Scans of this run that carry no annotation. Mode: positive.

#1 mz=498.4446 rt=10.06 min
498.4441 100
85.0284 25
495.5623 22
439.3740 11
184.0695 9
496.5410 7
144.1003 7
361.2665 5
496.4214 4
440.3836 4

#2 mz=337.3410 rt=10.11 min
95.0853 100
337.3414 92
109.1008 72
184.0713 46
85.1008 33
81.0719 26
123.1156 23
124.9966 19

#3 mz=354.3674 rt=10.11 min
354.3684 100
284.2908 33
184.0694 11
130.1205 10
285.2937 5
263.2529 4
124.9953 4
352.3492 4
262.2496 3

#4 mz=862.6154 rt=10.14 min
184.0707 100
264.2643 89
520.5021 62
521.5056 25
265.2671 19
859.5920 13
282.2758 13
502.4910 12
185.0728 11
844.6025 9

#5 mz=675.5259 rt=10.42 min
184.0697 100
673.4885 13
185.0745 4

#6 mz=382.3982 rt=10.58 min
382.3972 100
328.3165 40
310.3047 35
186.1813 8
329.3206 5
311.3120 4
242.2430 4
214.2162 4
158.1508 4
256.2597 2

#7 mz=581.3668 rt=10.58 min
581.3669 100
311.2550 45
296.2519 12
312.2585 11
579.3343 11
578.4360 10
547.4607 10
339.2788 10
579.4475 9
237.2178 8

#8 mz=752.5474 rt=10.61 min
184.0695 100
611.5297 34
612.5329 20
359.2531 9
749.5435 5
695.4521 5
185.0746 5
328.2592 5
613.5339 4
146.9775 3

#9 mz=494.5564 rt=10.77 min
494.5579 100
236.2328 16
478.4909 13
264.2642 8
492.5389 6
187.0314 5
240.2632 5
184.0729 4
237.2370 4
284.2846 3

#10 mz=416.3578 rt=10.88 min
151.0724 100
416.3557 32
191.1022 21
150.0653 18
152.0790 10
177.0876 7
205.1159 4
95.0860 4
192.0998 4
123.0783 3

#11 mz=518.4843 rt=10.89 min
262.2475 100
184.0694 32
263.2520 22
280.2556 14
264.2627 8
250.2468 6
518.4812 6

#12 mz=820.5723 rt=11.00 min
184.0699 100
820.5782 19
817.6000 9
185.0731 7
818.5958 7
679.5536 5

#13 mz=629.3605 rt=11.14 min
629.3692 100
319.2170 54
375.2412 46
313.2690 45
621.4022 39
627.5121 38
585.5087 34

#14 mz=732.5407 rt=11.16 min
184.0698 100
732.5323 39
729.5120 28
730.5158 11
185.0722 6
141.1582 6
164.0048 5
689.4423 4
313.2644 4
729.5775 4

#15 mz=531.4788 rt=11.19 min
531.4750 100
365.0983 20
203.0470 5
514.4555 5
248.2316 4
336.7963 4
185.0380 4
366.1035 3

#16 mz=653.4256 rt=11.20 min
653.4268 100
337.0963 15
375.2485 6

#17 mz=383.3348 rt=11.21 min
383.3359 100
187.1191 61
368.3083 9
188.1254 7
174.1121 4
369.3150 4
200.1224 4

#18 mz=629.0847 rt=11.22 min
629.0797 100
474.3051 51
530.3688 49
586.4282 49
587.4271 13
475.3101 13
531.3730 12
418.2373 7
365.0932 7
319.2198 6

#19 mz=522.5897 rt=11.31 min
522.5867 100
264.2639 74
506.5210 16
184.0712 16
282.2733 14
265.2654 12
252.2627 8
381.3225 7
256.2655 6
242.2798 4

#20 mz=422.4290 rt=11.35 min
422.4278 100
254.2410 9
365.0938 8
170.1506 7

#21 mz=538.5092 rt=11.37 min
264.2633 100
265.2672 22
282.2742 18
236.2331 17
252.2639 13
520.4993 5
283.2779 4
254.2420 4

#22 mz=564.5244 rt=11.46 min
262.2476 100
263.2518 22
280.2577 16
250.2473 10
546.5142 4
264.2596 4
281.2614 3

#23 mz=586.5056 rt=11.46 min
586.5050 100
584.4874 1

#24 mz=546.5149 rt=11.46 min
262.2476 100
280.2579 19
263.2486 18
250.2481 13
546.5134 8
281.2588 4
544.4930 4
264.2590 3

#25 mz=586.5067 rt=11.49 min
586.5052 100
177.1068 1

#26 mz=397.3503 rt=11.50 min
397.3518 100
187.1190 41
188.1206 5
382.3286 5
199.1192 4

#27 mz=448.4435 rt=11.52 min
448.4430 100
320.3214 8
322.3008 5
196.1661 4
321.3202 4
325.3242 4
296.3311 4
430.4380 3

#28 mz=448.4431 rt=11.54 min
448.4449 100
320.3247 15
196.1659 10
322.3080 9
324.3220 7
321.3220 5
336.3225 5
337.3260 4
308.3221 4
323.3100 3

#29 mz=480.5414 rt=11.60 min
480.5392 100
478.5309 12
365.1011 4

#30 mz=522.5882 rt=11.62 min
522.5865 100
266.2795 12
256.2562 5
184.0720 4
505.5026 3
506.5256 3
365.1017 3

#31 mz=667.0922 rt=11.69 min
667.0929 100
663.7806 16
337.2610 12
423.2578 11
665.5285 8
452.2805 7
467.2971 7
475.2812 6
651.7599 6
481.2943 6

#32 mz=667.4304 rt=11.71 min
667.4359 100
475.2781 8
651.7510 7
664.4267 7
467.3038 7
447.2837 6
337.2681 6
394.2322 5
601.4758 5
117.0896 5

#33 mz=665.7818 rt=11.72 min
662.7705 100
663.1009 88
663.4378 64
662.4882 28
663.5617 27
663.7765 26
601.4717 17
649.4023 16
651.4078 16
621.4059 15

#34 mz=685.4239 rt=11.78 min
685.4236 100
609.3869 1

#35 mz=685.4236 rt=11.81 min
685.4237 100

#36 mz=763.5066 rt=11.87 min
101.0699 100
184.0702 21
164.0042 11
761.5770 9
760.4989 9
760.1707 9
102.0717 8
760.5546 7
599.4910 7
621.4738 6

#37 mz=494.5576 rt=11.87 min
494.5587 100
492.5406 17

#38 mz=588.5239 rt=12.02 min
588.5235 100
570.5090 2

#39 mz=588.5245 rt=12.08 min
588.5253 100
587.5422 7

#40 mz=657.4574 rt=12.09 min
588.5219 100
589.5244 42
589.4713 26
590.4794 8
590.5305 7
655.4709 3

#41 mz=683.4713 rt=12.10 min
615.4872 100
616.4928 38
617.4886 8
90.9738 3
467.2964 3

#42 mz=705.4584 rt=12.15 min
705.4551 100
641.5007 77
642.5011 17
703.5343 12
702.5224 10
184.0712 7
423.2580 6
649.4116 6
475.2650 6

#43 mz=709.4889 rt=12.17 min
641.5015 100
642.5038 39
706.4645 35
705.7849 32
706.1223 27
706.7941 11
643.5098 8
184.0700 8
707.1290 6
640.5519 6

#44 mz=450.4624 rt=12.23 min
450.4595 100
135.0022 13
256.2538 10
255.2466 9
254.2376 8
72.0449 8

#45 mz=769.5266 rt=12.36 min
193.0213 100
769.5243 31
766.4659 8
194.0251 7
577.5140 6
599.4932 6
184.0693 5
578.5177 5
727.4581 5
767.4739 4

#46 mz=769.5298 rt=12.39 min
193.0211 100
769.5316 37
603.4830 14
184.0716 13
727.4609 11
577.5222 10
766.4617 9
164.0061 9
599.4951 8
194.0253 6

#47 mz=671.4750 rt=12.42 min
603.4873 100
602.5430 72
604.4976 42
603.5441 28
605.5024 10
669.5558 8
669.4189 8
668.3943 6
669.9227 6

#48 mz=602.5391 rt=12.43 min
602.5421 100
601.5297 4

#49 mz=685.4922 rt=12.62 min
617.5068 100
618.5095 41
619.5148 14
90.9775 6

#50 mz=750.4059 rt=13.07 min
709.3792 100
711.3784 49
710.3827 47
712.3803 18
713.3850 3

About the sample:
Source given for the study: food metagenome
Acquired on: maXis
Run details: setting: solid material, frozen; extract: ethanol-water (19:1); material: Beef_shortribs_cooked_NS_as_to_fat_eaten; method: C18 reverse phase UHPLC, ESI positive, Bruker maXis impact HD
Title: GFOP - Food - Beverage - Data set 1
Accession: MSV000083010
